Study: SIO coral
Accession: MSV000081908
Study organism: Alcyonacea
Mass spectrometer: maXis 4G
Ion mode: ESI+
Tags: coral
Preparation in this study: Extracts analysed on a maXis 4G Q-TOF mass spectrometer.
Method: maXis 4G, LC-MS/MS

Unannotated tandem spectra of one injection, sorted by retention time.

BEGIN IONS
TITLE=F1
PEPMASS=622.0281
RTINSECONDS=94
269.943 5
274.930 5
289.938 7
290.925 5
291.935 11
308.947 5
312.943 5
314.950 6
331.951 10
332.935 7
333.944 5
351.960 8
353.951 5
369.955 11
393.971 23
413.983 10
415.965 11
455.987 6
457.978 14
476.000 20
477.986 11
495.997 7
540.005 30
541.005 6
558.018 6
622.026 100
END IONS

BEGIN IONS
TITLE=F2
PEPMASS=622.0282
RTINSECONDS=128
99.995 7
125.991 12
229.922 5
274.934 5
287.952 5
309.949 9
331.953 10
332.992 7
349.976 5
351.965 8
393.968 19
394.981 6
396.964 8
413.975 6
415.974 9
455.986 14
477.995 13
540.003 12
541.010 7
558.015 18
559.025 5
622.028 100
END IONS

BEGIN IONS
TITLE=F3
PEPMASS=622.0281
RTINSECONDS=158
269.936 6
289.940 5
289.983 6
290.928 6
309.947 7
332.943 5
336.937 6
356.946 4
373.961 4
393.964 6
413.973 6
437.412 6
456.970 4
475.996 16
476.993 4
477.994 10
478.972 5
540.004 12
558.021 5
622.027 100
END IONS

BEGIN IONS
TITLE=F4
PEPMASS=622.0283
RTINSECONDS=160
138.060 6
167.944 4
226.971 7
227.959 7
248.927 4
267.937 4
287.942 7
292.922 5
353.954 7
372.011 6
393.971 14
413.971 4
414.980 7
415.967 5
455.977 10
457.976 6
475.995 10
477.990 6
493.994 4
540.004 27
558.016 9
622.026 100
END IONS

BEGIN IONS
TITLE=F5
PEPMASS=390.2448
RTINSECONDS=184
142.093 6
148.060 11
177.088 100
178.089 7
189.095 7
207.099 50
208.101 7
225.113 9
253.136 9
283.151 49
284.155 10
285.162 5
296.994 6
301.158 11
359.205 13
377.212 7
388.231 12
END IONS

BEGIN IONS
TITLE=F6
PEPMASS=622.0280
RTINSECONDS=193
149.969 8
183.127 9
268.985 6
290.927 6
292.927 9
315.169 8
329.954 11
351.953 8
353.971 8
393.964 6
413.974 20
414.979 8
415.973 12
457.988 5
475.989 14
477.988 11
540.001 18
558.010 9
622.027 100
END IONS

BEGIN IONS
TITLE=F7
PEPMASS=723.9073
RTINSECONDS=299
340.237 30
341.225 29
371.694 100
417.661 39
575.476 41
687.399 28
723.900 29
END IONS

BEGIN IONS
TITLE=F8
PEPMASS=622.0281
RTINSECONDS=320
287.945 6
329.953 6
331.958 8
351.961 11
373.955 5
393.964 9
394.954 7
398.962 8
455.979 18
456.054 6
475.988 8
477.987 9
540.000 9
558.015 14
622.028 100
END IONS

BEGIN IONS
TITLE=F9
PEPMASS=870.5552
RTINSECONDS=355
97.067 2
210.147 5
211.153 4
239.136 2
288.148 2
320.182 3
433.268 6
438.295 2
442.269 3
460.278 27
461.278 8
462.293 3
570.375 2
620.420 2
713.474 4
714.486 2
719.499 2
720.483 3
870.555 100
END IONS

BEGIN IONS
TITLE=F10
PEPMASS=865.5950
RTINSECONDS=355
181.115 12
210.148 100
211.155 13
228.161 26
280.191 39
341.242 30
342.242 10
433.235 9
433.262 25
440.325 11
460.274 56
569.323 12
569.389 14
620.420 30
713.471 9
719.490 39
741.494 11
827.015 13
848.566 19
END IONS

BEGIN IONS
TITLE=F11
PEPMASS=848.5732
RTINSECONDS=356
107.087 5
132.089 6
149.098 4
181.118 8
200.164 3
210.148 100
211.153 27
212.144 4
220.167 4
228.158 13
252.193 6
280.190 24
281.193 11
313.247 10
327.233 6
341.244 21
342.248 9
393.278 8
440.311 15
441.310 6
442.310 5
507.341 9
569.393 5
620.426 33
621.422 11
719.440 10
719.493 32
720.501 15
721.494 8
808.000 8
808.997 5
END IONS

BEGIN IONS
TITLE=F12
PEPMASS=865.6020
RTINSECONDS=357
200.159 10
210.148 100
211.154 10
228.160 13
280.189 34
313.247 10
341.245 19
343.263 14
364.222 10
428.251 13
433.266 16
460.276 63
569.387 13
620.424 27
621.437 21
719.493 27
720.505 18
848.569 13
849.533 16
849.570 21
END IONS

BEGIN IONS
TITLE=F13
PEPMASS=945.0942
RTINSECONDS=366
188.052 4
202.066 2
206.996 4
219.095 2
389.111 3
391.102 3
425.055 2
425.084 4
447.067 100
448.066 18
449.064 66
450.066 10
451.061 6
452.066 4
483.043 79
484.046 24
484.920 2
485.039 95
486.045 27
487.037 24
488.031 4
490.031 2
END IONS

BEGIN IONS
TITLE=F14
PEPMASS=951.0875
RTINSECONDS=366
180.999 3
188.050 6
207.000 4
208.995 6
219.093 4
241.008 3
241.079 7
242.081 3
268.118 3
353.130 4
389.111 5
391.102 4
397.083 2
426.089 2
429.090 3
447.065 57
448.069 27
449.064 92
449.140 4
450.066 35
451.061 25
452.060 12
453.055 4
483.045 35
484.048 12
484.975 9
485.040 100
485.955 2
486.041 25
487.038 58
487.981 3
488.038 27
489.036 18
490.038 6
503.043 3
948.115 3
END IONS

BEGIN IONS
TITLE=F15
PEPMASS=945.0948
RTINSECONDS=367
207.000 2
219.092 2
353.127 2
389.106 6
391.105 2
425.083 2
447.067 89
448.070 22
449.063 51
450.066 14
451.064 6
483.043 100
484.046 25
485.041 69
486.043 17
487.037 23
488.042 3
END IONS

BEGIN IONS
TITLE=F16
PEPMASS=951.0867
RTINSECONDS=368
188.053 6
197.143 4
219.092 4
240.042 3
241.079 3
242.034 2
268.139 2
353.127 5
354.147 4
389.100 5
390.107 2
391.101 6
392.108 3
409.722 3
427.091 4
447.006 4
447.066 56
448.070 20
448.925 3
448.985 4
449.064 93
449.144 2
450.066 36
451.061 52
452.064 9
453.061 4
483.042 35
484.046 12
485.040 100
485.961 3
486.042 44
486.124 3
487.037 70
488.040 23
489.034 21
490.041 2
END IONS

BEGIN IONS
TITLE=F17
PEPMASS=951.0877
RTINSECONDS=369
134.092 4
180.993 4
188.055 7
206.994 4
209.002 3
219.093 4
240.034 7
241.082 4
389.109 5
390.113 5
391.106 6
392.109 3
425.091 3
427.088 4
429.077 4
447.067 78
448.069 21
449.063 85
449.139 5
449.240 4
450.004 8
450.067 32
451.062 37
452.064 12
453.060 4
483.045 35
484.042 14
485.039 100
486.043 35
486.976 4
487.037 72
488.041 26
489.035 14
490.049 6
675.168 4
948.091 3
END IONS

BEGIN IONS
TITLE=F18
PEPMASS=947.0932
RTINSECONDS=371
134.096 5
188.053 5
208.997 7
219.097 5
241.071 8
341.262 7
389.102 13
425.092 8
447.067 100
448.070 48
449.016 5
449.064 80
450.067 24
450.188 5
451.057 25
453.059 8
483.044 57
484.043 35
485.040 86
485.127 6
486.042 10
487.036 25
488.048 8
943.995 15
944.922 7
END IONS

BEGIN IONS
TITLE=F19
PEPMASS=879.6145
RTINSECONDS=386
100.113 15
130.087 4
146.117 3
210.148 100
211.152 11
220.166 3
228.160 3
242.175 17
252.193 4
280.189 16
320.182 7
327.264 10
355.257 54
356.263 10
407.289 15
408.293 4
450.770 15
451.276 9
451.773 4
452.766 3
454.326 35
455.331 12
460.278 23
478.292 3
521.360 6
583.406 51
584.407 26
585.413 5
634.442 13
635.442 7
727.507 4
733.512 20
734.516 9
862.589 57
863.591 25
864.593 8
END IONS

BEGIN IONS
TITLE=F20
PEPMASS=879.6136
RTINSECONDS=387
100.113 12
130.087 4
146.117 4
181.120 4
210.148 100
211.151 10
228.161 5
242.174 20
252.198 5
256.155 3
280.191 11
320.180 9
327.263 12
328.266 4
355.259 50
356.259 13
357.265 4
407.290 14
408.296 6
447.283 4
450.769 14
451.276 6
454.326 33
455.329 11
460.278 31
583.405 43
584.409 13
585.412 3
634.439 18
635.448 6
727.491 4
733.509 22
734.513 8
862.589 46
863.591 22
864.589 12
END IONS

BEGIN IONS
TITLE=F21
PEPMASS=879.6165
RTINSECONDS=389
107.081 12
181.122 13
210.149 100
211.154 9
228.157 10
242.174 18
280.193 11
281.197 10
320.183 15
327.268 21
355.260 36
356.257 25
407.266 14
409.282 15
447.295 14
454.325 19
455.328 19
460.278 84
521.354 11
583.403 34
584.420 16
634.453 10
727.498 10
728.494 14
733.513 17
734.517 12
862.507 15
862.580 36
863.597 29
END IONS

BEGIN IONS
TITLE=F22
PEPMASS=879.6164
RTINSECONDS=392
100.113 35
130.085 14
146.116 23
147.119 16
198.142 16
210.149 90
220.170 18
242.172 22
280.197 17
281.193 9
320.186 19
327.264 23
355.257 100
356.257 14
357.270 16
407.255 10
407.287 29
447.284 15
451.266 11
454.329 46
460.280 23
478.291 18
583.398 32
584.415 31
634.440 13
733.506 30
862.588 51
863.596 18
864.553 10
END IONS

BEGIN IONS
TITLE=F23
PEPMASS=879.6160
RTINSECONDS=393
86.090 17
100.112 68
210.149 100
211.150 21
242.173 22
320.184 38
327.260 23
355.258 64
356.263 29
408.291 17
438.302 16
447.287 30
450.766 14
451.281 16
452.772 18
454.283 21
454.324 41
460.279 43
478.316 13
583.406 30
584.405 38
634.436 12
733.513 15
734.514 21
862.593 52
863.592 33
864.583 18
END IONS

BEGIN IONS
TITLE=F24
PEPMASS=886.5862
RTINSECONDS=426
210.151 5
211.149 3
322.201 8
355.251 4
449.286 5
460.279 27
461.241 3
461.283 8
469.270 3
478.286 3
479.283 3
672.661 4
729.529 3
884.579 3
886.586 100
END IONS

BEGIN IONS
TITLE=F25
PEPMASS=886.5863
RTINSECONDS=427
130.086 1
183.162 1
210.149 4
211.154 1
322.201 5
323.200 3
364.217 1
438.297 2
449.297 2
460.219 1
460.279 20
461.280 4
462.265 1
462.311 1
478.285 2
478.335 1
578.235 1
585.407 2
729.512 1
735.519 1
865.612 1
884.589 1
886.588 100
END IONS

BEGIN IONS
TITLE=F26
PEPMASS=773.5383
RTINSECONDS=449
157.084 4
241.149 8
246.191 5
285.243 10
347.171 6
487.148 5
528.370 6
551.393 6
591.424 8
611.470 6
629.466 5
694.018 6
773.539 100
END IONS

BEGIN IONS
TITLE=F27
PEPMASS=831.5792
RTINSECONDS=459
143.085 3
157.086 2
199.150 3
229.151 2
307.198 3
313.276 3
365.155 2
521.304 2
577.236 3
646.442 3
779.577 3
831.579 100
END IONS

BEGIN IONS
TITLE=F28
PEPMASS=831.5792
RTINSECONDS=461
313.269 3
345.225 4
455.331 3
539.847 5
555.390 5
595.250 3
831.579 100
END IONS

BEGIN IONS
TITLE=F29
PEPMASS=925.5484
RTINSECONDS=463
285.240 3
433.948 5
545.952 2
562.466 2
565.951 3
657.983 2
677.975 5
678.966 2
789.891 2
789.999 6
790.979 4
921.784 2
921.894 6
922.009 100
922.178 4
923.013 28
924.019 11
925.548 9
END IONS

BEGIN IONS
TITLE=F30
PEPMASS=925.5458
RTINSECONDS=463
143.137 3
229.124 3
411.943 3
451.945 3
453.944 4
561.454 2
565.957 6
631.336 5
677.980 9
678.959 3
697.333 2
789.987 8
791.000 4
921.498 2
921.745 4
921.908 8
922.010 100
922.113 5
922.809 2
922.904 5
923.013 45
923.135 3
924.010 7
925.541 17
END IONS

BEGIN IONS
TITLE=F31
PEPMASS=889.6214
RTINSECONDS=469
115.111 4
285.250 3
392.998 4
465.298 5
563.481 6
729.558 5
731.569 5
889.622 100
END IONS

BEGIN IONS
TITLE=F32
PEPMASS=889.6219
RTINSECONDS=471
146.102 4
225.183 5
313.266 4
333.253 4
836.620 4
889.625 100
END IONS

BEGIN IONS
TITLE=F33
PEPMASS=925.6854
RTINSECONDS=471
135.086 4
232.932 4
246.924 3
431.937 3
433.936 5
471.133 4
545.957 2
565.961 5
631.345 4
677.977 7
678.056 4
678.978 3
789.893 3
789.987 12
921.870 5
922.011 100
922.345 3
923.017 25
924.012 10
END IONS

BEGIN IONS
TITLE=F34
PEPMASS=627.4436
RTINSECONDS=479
109.105 2
407.176 2
499.366 2
595.412 1
597.666 2
627.444 100
END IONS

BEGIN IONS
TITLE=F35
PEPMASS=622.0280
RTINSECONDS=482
103.058 7
111.115 9
117.071 8
125.062 7
141.068 6
143.142 8
157.086 8
158.090 16
183.952 11
212.920 8
256.253 7
269.936 6
393.965 12
413.922 6
414.958 9
457.990 5
477.992 9
538.774 7
540.007 11
541.009 6
573.435 6
622.027 100
END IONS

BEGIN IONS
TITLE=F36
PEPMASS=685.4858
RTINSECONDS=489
157.085 1
159.120 1
285.241 1
351.738 1
472.349 1
505.398 1
557.395 1
653.463 1
683.322 1
685.486 100
END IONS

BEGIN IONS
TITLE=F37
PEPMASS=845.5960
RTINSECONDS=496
161.091 7
675.999 5
808.002 13
843.577 7
845.601 100
END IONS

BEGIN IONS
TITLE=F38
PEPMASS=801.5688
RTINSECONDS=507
125.058 1
125.101 1
137.061 1
143.144 2
155.106 2
157.083 2
165.087 1
167.083 1
174.097 1
175.113 1
267.162 1
268.167 1
285.246 1
293.168 1
409.798 2
556.409 2
589.424 1
627.458 2
799.461 1
799.511 1
801.568 100
END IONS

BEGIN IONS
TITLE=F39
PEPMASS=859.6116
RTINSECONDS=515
157.086 4
185.106 3
253.219 3
268.154 2
279.226 3
325.190 3
383.951 3
614.438 3
801.550 4
802.567 2
807.614 3
856.931 2
859.612 100
END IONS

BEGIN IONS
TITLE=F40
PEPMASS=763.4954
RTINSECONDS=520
54.929 5
107.092 7
185.041 4
211.210 6
243.075 6
259.206 9
285.240 11
313.228 4
317.211 10
333.249 3
334.237 4
469.217 5
469.276 37
470.281 9
471.294 5
535.284 21
536.297 7
562.451 11
563.462 12
652.416 4
763.496 100
END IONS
